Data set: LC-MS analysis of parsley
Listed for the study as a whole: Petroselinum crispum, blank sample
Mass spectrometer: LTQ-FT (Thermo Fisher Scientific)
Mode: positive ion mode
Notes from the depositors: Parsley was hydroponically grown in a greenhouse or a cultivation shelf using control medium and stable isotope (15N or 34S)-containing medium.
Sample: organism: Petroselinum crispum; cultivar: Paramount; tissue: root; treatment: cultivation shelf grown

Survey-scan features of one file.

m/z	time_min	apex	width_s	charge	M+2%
438.3369	104.05	7.2e4	13	1	-
463.3320	104.07	3.9e4	13	-	-
919.5866	104.10	1.0e5	12	1	17
767.5401	104.10	4.0e4	10	1	-
1382.1416	104.10	3.6e4	39	-	-
394.9157	104.10	3.0e4	52	-	-
1105.7250	104.10	2.9e4	57	-	-
527.3136	104.13	9.9e4	15	1	-
914.6318	104.13	8.5e4	10	1	-
543.2874	104.13	4.5e4	12	-	-
536.3740	104.13	3.9e4	12	1	-
853.5182	104.19	1.3e5	12	1	24
949.5972	104.19	6.6e4	10	1	26
589.4103	104.19	6.6e4	13	1	-
846.6049	104.19	6.0e4	12	1	23
502.6239	104.19	4.4e4	40	-	-
481.3426	104.19	3.9e4	20	-	-
487.3202	104.19	3.4e4	15	-	-
960.9620	104.19	2.8e4	54	-	-
614.3164	104.21	8.5e4	17	-	-
552.8836	104.21	7.0e4	51	-	-
496.3786	104.21	4.9e4	18	1	-
789.8275	104.21	4.2e4	16	-	-
609.2714	104.21	3.0e4	15	1	-
423.2725	104.21	3.0e4	10	1	-
862.5994	104.24	9.1e4	10	1	-
883.5284	104.24	8.8e4	11	1	20
391.2631	104.24	8.7e4	15	1	-
691.1030	104.24	7.6e4	24	-	-
502.6317	104.24	4.7e4	11	-	-
876.6152	104.24	3.9e4	13	1	-
1382.1536	104.24	3.7e4	20	-	-
395.2944	104.24	3.6e4	11	-	-
424.2853	104.24	3.3e4	13	-	-
394.9285	104.24	3.0e4	27	-	-
614.3257	104.27	8.6e4	19	-	-
691.1138	104.27	7.3e4	19	-	-
789.8414	104.27	4.5e4	21	-	-
445.2634	104.27	3.8e4	14	1	-
394.9231	104.27	3.3e4	40	3	-
